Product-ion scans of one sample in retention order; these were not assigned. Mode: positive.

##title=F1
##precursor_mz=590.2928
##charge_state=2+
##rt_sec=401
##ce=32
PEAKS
84.044 [171],
84.081 [324],
86.097 [130],
101.071 [98],
110.072 [221],
129.102 [535],
136.075 [85],
240.134 [101],
262.141 [91],
491.276 [220],
590.295 [999],
634.295 [85],
790.387 [113],
918.442 [89]
END

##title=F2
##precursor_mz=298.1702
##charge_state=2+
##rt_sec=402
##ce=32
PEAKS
81.070 [209],
84.044 [229],
87.056 [113],
99.081 [174],
130.051 [112],
218.653 [151],
280.158 [245],
281.052 [129],
282.053 [194],
284.033 [216],
288.670 [125],
289.170 [136],
300.063 [999],
301.059 [185]
END

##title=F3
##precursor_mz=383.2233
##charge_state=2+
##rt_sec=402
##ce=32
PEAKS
81.070 [462],
84.045 [449],
84.081 [401],
99.080 [316],
102.055 [332],
110.071 [999],
129.102 [299],
302.783 [360],
309.160 [284],
365.208 [516],
365.711 [297],
374.215 [914],
374.719 [494],
413.213 [470]
END

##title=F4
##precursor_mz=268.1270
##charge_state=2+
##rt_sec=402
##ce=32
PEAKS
55.054 [277],
84.081 [999],
136.076 [315],
165.114 [228],
200.634 [261],
218.107 [259],
227.113 [391],
227.609 [258],
235.671 [691],
236.118 [946],
236.618 [360],
250.116 [539],
258.675 [562],
259.123 [889]
END

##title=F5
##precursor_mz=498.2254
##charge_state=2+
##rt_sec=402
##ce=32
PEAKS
70.065 [351],
84.044 [175],
84.081 [452],
86.096 [225],
110.072 [427],
129.103 [170],
130.087 [466],
136.077 [148],
147.114 [137],
217.123 [124],
257.186 [999],
258.189 [384],
275.196 [545],
276.201 [251]
END

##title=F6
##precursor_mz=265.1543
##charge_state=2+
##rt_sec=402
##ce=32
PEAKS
110.071 [923],
156.077 [794],
159.118 [129],
161.097 [89],
167.094 [157],
195.088 [248],
201.127 [217],
202.986 [91],
213.098 [999],
216.119 [100],
220.997 [122],
256.148 [93],
299.202 [118],
317.216 [115]
END

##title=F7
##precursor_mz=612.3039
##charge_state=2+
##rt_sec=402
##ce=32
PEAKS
86.097 [357],
101.071 [104],
110.071 [566],
113.071 [133],
129.102 [125],
201.124 [238],
212.140 [349],
240.135 [218],
612.305 [999],
734.716 [170],
735.047 [121],
885.414 [96],
984.475 [197],
985.479 [94]
END

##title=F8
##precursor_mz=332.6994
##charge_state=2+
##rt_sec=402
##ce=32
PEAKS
72.081 [543],
84.080 [282],
85.029 [362],
110.072 [481],
156.592 [244],
190.124 [325],
218.869 [432],
310.151 [265],
312.177 [696],
314.693 [639],
315.195 [960],
323.698 [999],
334.230 [294],
338.193 [268]
END

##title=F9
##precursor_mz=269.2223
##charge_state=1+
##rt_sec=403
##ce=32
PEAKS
76.039 [351],
81.070 [881],
84.081 [999],
84.960 [421],
112.112 [657],
129.140 [725],
181.086 [407],
260.710 [718]
END

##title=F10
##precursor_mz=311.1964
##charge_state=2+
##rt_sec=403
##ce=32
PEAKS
110.071 [145],
247.180 [76],
247.678 [34],
256.186 [334],
256.685 [121],
265.191 [330],
265.693 [109],
279.188 [223],
279.688 [108],
288.194 [743],
288.696 [237],
302.191 [98],
302.692 [34],
311.197 [999]
END

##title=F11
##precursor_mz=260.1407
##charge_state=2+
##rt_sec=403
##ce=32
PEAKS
60.081 [89],
65.043 [12],
71.086 [10],
85.029 [999],
99.081 [59],
144.102 [41],
201.112 [287]
END

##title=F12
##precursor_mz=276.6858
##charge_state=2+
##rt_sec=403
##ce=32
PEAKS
84.081 [733],
95.086 [339],
112.112 [331],
200.633 [218],
208.884 [342],
218.869 [437],
235.159 [390],
235.673 [452],
243.075 [426],
244.159 [451],
258.158 [299],
258.671 [481],
267.678 [999],
268.179 [204]
END

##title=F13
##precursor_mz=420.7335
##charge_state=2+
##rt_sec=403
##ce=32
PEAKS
74.060 [569],
84.044 [500],
84.081 [170],
102.055 [249],
110.072 [240],
140.071 [272],
168.065 [175],
203.102 [721],
231.098 [522],
420.733 [283],
436.310 [167],
481.332 [335],
610.368 [999],
611.368 [259]
END

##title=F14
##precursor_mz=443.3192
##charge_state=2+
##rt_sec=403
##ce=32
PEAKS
81.070 [405],
84.081 [455],
98.096 [211],
99.081 [265],
110.071 [512],
112.112 [633],
129.139 [348],
268.216 [518],
297.185 [424],
315.193 [677],
419.337 [284],
434.313 [337],
517.416 [374],
535.423 [999]
END

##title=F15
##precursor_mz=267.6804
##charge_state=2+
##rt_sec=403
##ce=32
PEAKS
81.069 [211],
84.080 [554],
95.085 [300],
99.079 [200],
136.077 [999],
165.055 [286],
222.113 [525],
235.672 [378],
236.119 [206],
244.674 [222],
249.102 [252],
258.675 [547],
259.118 [251],
267.680 [359]
END

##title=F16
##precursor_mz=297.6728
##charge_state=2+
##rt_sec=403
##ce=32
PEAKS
73.047 [191],
81.070 [328],
87.055 [181],
99.081 [259],
218.651 [122],
258.658 [127],
265.020 [299],
267.001 [158],
281.051 [821],
282.051 [240],
283.030 [833],
284.029 [231],
300.062 [999],
479.303 [131]
END

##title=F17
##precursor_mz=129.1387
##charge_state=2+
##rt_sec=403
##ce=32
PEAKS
72.081 [22],
83.069 [37],
84.044 [412],
84.081 [257],
95.009 [29],
96.937 [50],
97.004 [63],
112.112 [193],
113.019 [195],
115.015 [999],
127.035 [195],
129.138 [133],
132.959 [30],
133.026 [88]
END

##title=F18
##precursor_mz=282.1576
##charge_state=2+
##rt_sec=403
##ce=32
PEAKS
74.061 [41],
80.803 [36],
81.070 [42],
107.011 [72],
110.072 [46],
121.617 [36],
156.077 [62],
213.100 [81],
223.094 [999],
253.878 [80],
272.674 [42],
285.010 [55],
300.062 [289],
302.775 [52]
END

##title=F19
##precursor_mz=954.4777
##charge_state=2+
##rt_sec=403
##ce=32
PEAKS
138.056 [40],
213.160 [83],
216.099 [31],
223.144 [221],
241.156 [78],
755.868 [99],
756.364 [53],
768.869 [31],
923.484 [31],
923.963 [45],
932.475 [999],
932.974 [683],
1510.690 [67],
1511.696 [42]
END

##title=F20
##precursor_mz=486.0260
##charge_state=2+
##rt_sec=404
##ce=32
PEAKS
84.081 [264],
86.097 [453],
88.039 [213],
110.072 [593],
129.102 [316],
156.077 [424],
201.124 [999],
460.279 [222],
486.031 [117],
565.991 [145],
566.320 [152],
571.664 [498],
571.994 [439],
572.321 [182]
END

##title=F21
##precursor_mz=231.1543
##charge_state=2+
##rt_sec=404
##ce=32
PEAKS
81.070 [409],
84.081 [643],
144.110 [342],
166.105 [277],
173.112 [324],
183.912 [283],
198.985 [212],
199.024 [234],
199.145 [261],
200.154 [648],
203.019 [207],
217.036 [538],
222.149 [999],
222.650 [241]
END

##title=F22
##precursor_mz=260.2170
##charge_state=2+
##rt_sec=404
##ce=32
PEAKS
58.065 [19],
60.081 [101],
71.086 [17],
84.081 [21],
85.028 [999],
99.081 [44],
112.112 [40],
144.101 [32],
201.112 [298],
201.659 [87],
202.159 [17],
210.172 [34],
213.957 [23],
251.703 [39]
END

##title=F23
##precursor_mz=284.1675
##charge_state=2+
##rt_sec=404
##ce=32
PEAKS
55.054 [149],
81.070 [143],
84.081 [348],
95.085 [510],
110.071 [243],
234.150 [999],
234.651 [266],
243.154 [917],
243.657 [267],
252.159 [280],
257.150 [178],
266.158 [262],
275.161 [202],
286.012 [137]
END

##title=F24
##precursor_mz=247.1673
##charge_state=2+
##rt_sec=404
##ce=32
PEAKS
84.081 [232],
93.070 [156],
183.913 [161],
184.912 [289],
190.142 [394],
190.643 [183],
199.146 [999],
199.648 [312],
208.151 [198],
214.961 [166],
222.150 [195],
232.927 [216],
232.972 [144],
351.226 [163]
END

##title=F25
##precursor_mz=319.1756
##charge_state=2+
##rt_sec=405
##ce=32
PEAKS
70.065 [181],
84.045 [182],
110.071 [352],
156.077 [339],
175.118 [152],
221.103 [164],
249.098 [377],
267.109 [340],
289.218 [220],
292.160 [421],
300.670 [155],
309.679 [999],
310.179 [410],
319.180 [228]
END

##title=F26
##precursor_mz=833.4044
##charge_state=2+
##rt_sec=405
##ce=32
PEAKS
129.102 [100],
157.097 [74],
185.092 [54],
224.103 [54],
235.119 [87],
329.147 [50],
332.193 [68],
517.274 [77],
721.351 [136],
721.839 [78],
751.385 [182],
752.385 [59],
824.897 [60],
833.396 [999]
END

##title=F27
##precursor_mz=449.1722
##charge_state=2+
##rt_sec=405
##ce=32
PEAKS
86.096 [330],
88.040 [113],
110.071 [337],
141.102 [95],
156.102 [126],
159.092 [66],
201.124 [999],
229.118 [58],
304.103 [168],
322.113 [219],
350.110 [177],
465.138 [210],
669.225 [226],
670.235 [70]
END

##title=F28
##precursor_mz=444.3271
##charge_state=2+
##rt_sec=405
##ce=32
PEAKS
81.070 [394],
84.081 [410],
99.081 [271],
110.071 [335],
112.112 [638],
129.139 [371],
269.223 [530],
297.184 [420],
315.195 [589],
421.356 [248],
435.323 [341],
519.429 [365],
537.437 [999],
538.442 [231]
END

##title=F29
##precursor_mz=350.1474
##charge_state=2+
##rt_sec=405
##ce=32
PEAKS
72.081 [254],
74.060 [168],
84.045 [258],
84.080 [232],
110.072 [229],
129.638 [124],
130.050 [155],
216.199 [148],
292.613 [233],
328.136 [999],
328.636 [177],
332.222 [260],
453.364 [135]
END

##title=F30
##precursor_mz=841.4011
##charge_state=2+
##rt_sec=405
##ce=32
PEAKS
145.098 [73],
157.097 [77],
167.081 [71],
185.092 [83],
204.096 [70],
224.102 [62],
235.119 [108],
729.343 [172],
729.840 [97],
767.384 [163],
768.378 [104],
832.395 [60],
832.895 [85],
841.393 [999]
END

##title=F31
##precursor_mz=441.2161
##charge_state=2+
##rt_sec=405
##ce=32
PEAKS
72.081 [330],
84.045 [999],
84.081 [810],
86.096 [405],
102.055 [734],
110.072 [626],
129.103 [513],
130.050 [466],
136.077 [883],
148.061 [823],
235.147 [380],
263.139 [386],
441.220 [983],
856.271 [321]
END

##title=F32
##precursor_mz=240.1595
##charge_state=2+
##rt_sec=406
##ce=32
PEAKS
81.070 [435],
84.081 [383],
99.080 [265],
144.109 [202],
181.917 [212],
194.120 [438],
200.154 [559],
209.155 [161],
222.150 [999],
222.650 [292],
226.046 [294],
231.154 [427],
319.238 [139],
363.226 [173]
END

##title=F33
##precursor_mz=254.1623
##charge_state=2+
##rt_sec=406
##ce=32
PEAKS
81.070 [848],
99.080 [542],
114.103 [798],
158.113 [169],
167.118 [209],
180.109 [130],
214.157 [404],
223.162 [323],
236.153 [999],
236.653 [252],
245.156 [570],
245.660 [171],
288.197 [407],
347.247 [273]
END

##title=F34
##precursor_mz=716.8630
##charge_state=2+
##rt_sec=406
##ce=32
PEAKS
101.071 [138],
102.055 [142],
110.072 [207],
136.076 [999],
137.079 [120],
147.077 [196],
235.144 [136],
243.105 [152],
293.113 [169],
320.123 [137],
498.277 [120],
611.363 [154],
626.327 [120],
785.639 [162]
END

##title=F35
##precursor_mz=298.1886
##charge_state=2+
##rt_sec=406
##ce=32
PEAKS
81.070 [221],
84.081 [107],
87.055 [191],
88.040 [90],
99.080 [195],
218.652 [137],
227.657 [224],
250.661 [91],
281.054 [135],
282.050 [215],
284.029 [212],
300.062 [999],
301.061 [199],
481.329 [105]
END

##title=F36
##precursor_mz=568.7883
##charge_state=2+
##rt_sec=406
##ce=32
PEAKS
84.045 [102],
110.071 [385],
113.071 [193],
156.077 [357],
212.140 [656],
240.134 [426],
493.883 [236],
494.215 [183],
560.274 [101],
568.784 [999],
669.340 [117],
798.379 [215],
897.443 [400],
898.454 [129]
END

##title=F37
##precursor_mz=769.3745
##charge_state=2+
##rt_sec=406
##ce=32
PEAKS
110.071 [71],
129.102 [103],
157.097 [96],
185.093 [65],
204.134 [79],
224.103 [57],
235.119 [101],
389.214 [82],
526.267 [57],
623.327 [199],
657.315 [258],
657.819 [95],
769.376 [999],
985.493 [47]
END

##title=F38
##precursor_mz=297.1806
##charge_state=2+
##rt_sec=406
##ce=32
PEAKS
73.047 [26],
81.070 [65],
87.056 [39],
99.081 [59],
217.644 [39],
226.649 [39],
258.658 [28],
265.019 [58],
267.000 [36],
281.051 [219],
283.030 [186],
299.062 [999],
300.063 [70],
479.308 [26]
END

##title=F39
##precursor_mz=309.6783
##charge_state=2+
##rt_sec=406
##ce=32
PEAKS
110.071 [582],
130.051 [206],
156.077 [239],
199.116 [123],
204.635 [132],
218.867 [111],
268.150 [149],
277.151 [235],
286.159 [89],
286.676 [133],
291.154 [268],
300.157 [999],
300.658 [389],
309.678 [337]
END

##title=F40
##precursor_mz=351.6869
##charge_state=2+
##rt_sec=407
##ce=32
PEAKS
70.065 [601],
72.081 [791],
84.045 [736],
84.080 [561],
86.098 [780],
110.071 [861],
133.062 [999],
218.869 [550],
219.868 [437],
221.969 [509],
336.926 [937],
578.755 [493]
END

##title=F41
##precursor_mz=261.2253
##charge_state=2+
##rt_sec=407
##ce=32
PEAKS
58.065 [25],
84.081 [31],
85.029 [36],
86.096 [784],
87.100 [36],
112.112 [43],
120.081 [999],
121.084 [75],
202.667 [78],
211.181 [31],
233.165 [246],
234.169 [42],
252.711 [65],
261.224 [57]
END

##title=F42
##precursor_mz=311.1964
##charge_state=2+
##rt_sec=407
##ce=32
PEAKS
70.066 [227],
110.072 [241],
112.088 [164],
133.102 [446],
156.078 [174],
175.120 [211],
278.687 [183],
288.195 [334],
292.680 [476],
294.168 [248],
296.917 [177],
301.687 [999],
302.191 [324],
311.199 [469]
END

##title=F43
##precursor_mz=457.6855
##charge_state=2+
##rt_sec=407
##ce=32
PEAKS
86.096 [227],
88.039 [108],
110.071 [309],
141.102 [85],
156.102 [129],
183.113 [51],
201.123 [999],
202.126 [64],
229.118 [89],
253.093 [133],
349.126 [51],
367.135 [47],
482.162 [62],
686.253 [154]
END

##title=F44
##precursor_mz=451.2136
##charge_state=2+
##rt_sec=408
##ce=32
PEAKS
72.081 [155],
74.060 [298],
84.044 [190],
86.096 [380],
110.071 [999],
201.123 [92],
237.126 [112],
301.130 [162],
421.714 [128],
512.917 [101],
536.745 [209],
537.247 [122],
567.275 [101],
567.601 [115]
END

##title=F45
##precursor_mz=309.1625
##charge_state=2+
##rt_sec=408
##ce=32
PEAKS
110.071 [685],
130.050 [80],
156.078 [132],
190.873 [88],
208.884 [221],
218.868 [149],
221.107 [95],
222.119 [126],
262.896 [209],
268.151 [191],
277.155 [244],
291.153 [295],
300.158 [999],
300.658 [338]
END

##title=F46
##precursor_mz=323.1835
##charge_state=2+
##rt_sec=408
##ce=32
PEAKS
72.081 [287],
81.070 [264],
110.072 [999],
156.076 [991],
190.874 [285],
206.870 [269],
208.884 [707],
218.870 [838],
248.879 [267],
275.126 [620],
276.874 [381],
305.175 [968],
308.936 [544],
314.175 [267]
END

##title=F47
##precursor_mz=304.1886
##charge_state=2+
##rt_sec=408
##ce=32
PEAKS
110.071 [224],
130.050 [93],
240.173 [113],
249.178 [499],
249.677 [151],
258.183 [289],
258.683 [77],
272.181 [360],
272.678 [167],
281.186 [702],
281.688 [172],
295.182 [163],
295.683 [108],
304.189 [999]
END

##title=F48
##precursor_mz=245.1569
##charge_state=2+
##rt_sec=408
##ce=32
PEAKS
70.065 [652],
81.070 [178],
113.035 [266],
114.102 [188],
120.081 [999],
154.074 [180],
183.912 [470],
199.944 [158],
213.958 [181],
214.158 [154],
217.134 [197],
217.955 [254],
218.871 [227],
236.152 [508]
END

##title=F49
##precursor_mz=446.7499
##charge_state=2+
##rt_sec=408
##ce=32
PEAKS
70.065 [256],
81.070 [84],
84.080 [51],
95.060 [70],
110.070 [148],
181.116 [49],
213.124 [85],
236.163 [139],
243.640 [194],
292.164 [205],
330.217 [999],
331.221 [133],
389.220 [91],
428.291 [69]
END

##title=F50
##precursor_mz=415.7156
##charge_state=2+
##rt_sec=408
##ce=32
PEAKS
72.081 [377],
84.081 [374],
86.096 [592],
98.097 [484],
110.071 [244],
129.102 [999],
156.102 [431],
211.181 [462],
255.169 [442],
268.081 [406],
397.119 [180],
398.266 [213],
419.226 [184],
548.265 [419]
END

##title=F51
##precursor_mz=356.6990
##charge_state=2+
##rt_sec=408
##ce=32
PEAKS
74.060 [281],
84.044 [277],
84.081 [245],
86.097 [384],
110.071 [561],
129.102 [736],
197.128 [192],
282.184 [274],
304.682 [419],
305.185 [887],
305.687 [310],
347.696 [187],
356.702 [999],
375.224 [236]
END

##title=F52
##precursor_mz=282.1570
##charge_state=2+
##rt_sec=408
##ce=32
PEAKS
81.070 [165],
110.071 [742],
156.077 [782],
167.093 [216],
195.089 [251],
213.098 [799],
225.059 [212],
253.881 [341],
264.151 [205],
272.620 [357],
284.032 [189],
297.186 [382],
300.062 [999],
315.197 [240]
END

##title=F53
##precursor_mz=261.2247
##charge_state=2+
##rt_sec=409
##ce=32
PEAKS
58.065 [159],
83.085 [86],
84.081 [181],
85.028 [101],
86.096 [731],
112.112 [266],
120.081 [999],
202.161 [180],
202.667 [378],
203.172 [79],
211.180 [172],
233.165 [266],
252.207 [113],
252.711 [299]
END

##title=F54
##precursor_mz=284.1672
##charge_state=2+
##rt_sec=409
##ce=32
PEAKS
60.045 [300],
81.070 [337],
84.081 [278],
85.028 [999],
95.086 [270],
99.080 [152],
110.072 [546],
156.079 [152],
225.114 [272],
234.152 [180],
243.156 [289],
253.862 [170],
275.679 [172],
286.011 [203]
END

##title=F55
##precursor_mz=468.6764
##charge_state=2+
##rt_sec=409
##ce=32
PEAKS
86.096 [157],
88.039 [92],
110.071 [369],
159.092 [494],
188.070 [214],
201.123 [607],
205.098 [82],
253.094 [123],
468.677 [999],
480.169 [115],
708.234 [164],
710.266 [83],
732.255 [88],
750.265 [105]
END

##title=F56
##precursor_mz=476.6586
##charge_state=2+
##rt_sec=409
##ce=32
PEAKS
110.071 [166],
130.065 [197],
132.080 [122],
159.092 [999],
188.071 [151],
272.102 [102],
365.607 [93],
374.613 [149],
410.143 [89],
419.143 [120],
424.152 [93],
467.654 [405],
468.153 [158],
476.659 [492]
END

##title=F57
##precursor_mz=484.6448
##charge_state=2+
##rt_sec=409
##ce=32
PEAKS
86.096 [325],
88.039 [167],
110.071 [200],
117.057 [999],
130.065 [552],
143.073 [624],
159.092 [661],
188.070 [507],
201.123 [384],
205.096 [166],
271.129 [186],
397.078 [148],
475.640 [269],
649.170 [207]
END

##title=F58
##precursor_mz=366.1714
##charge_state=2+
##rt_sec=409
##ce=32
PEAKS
72.081 [497],
84.044 [793],
84.081 [256],
86.096 [640],
110.071 [959],
129.102 [999],
148.060 [199],
197.129 [503],
242.187 [193],
247.130 [166],
301.132 [190],
321.648 [249],
375.228 [245],
488.311 [169]
END

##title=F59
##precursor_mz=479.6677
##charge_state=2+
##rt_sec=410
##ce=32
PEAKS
84.081 [197],
86.097 [63],
110.071 [208],
129.102 [85],
159.092 [69],
223.146 [66],
237.160 [191],
350.233 [185],
363.228 [68],
416.277 [62],
434.290 [999],
435.303 [182],
461.303 [98],
603.636 [52]
END

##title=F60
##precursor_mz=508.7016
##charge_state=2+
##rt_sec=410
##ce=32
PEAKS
95.060 [103],
110.071 [999],
111.075 [287],
112.089 [72],
156.077 [357],
157.080 [145],
201.123 [178],
444.275 [131],
460.281 [70],
461.283 [68],
462.287 [931],
463.285 [118],
464.309 [113],
490.280 [100]
END

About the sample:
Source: Homo sapiens
Instrument: Thermo Q Exactive HF-X Orbitrap
Preparation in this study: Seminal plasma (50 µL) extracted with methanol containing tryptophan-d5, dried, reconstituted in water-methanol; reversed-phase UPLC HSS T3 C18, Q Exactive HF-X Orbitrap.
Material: seminal plasma
Clinical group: normal semen quality
Birth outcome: Live birth
This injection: seminal quality: NSQ
Project: Sperm Environmental Epigenetics and Development Study (SEEDS)
Accession: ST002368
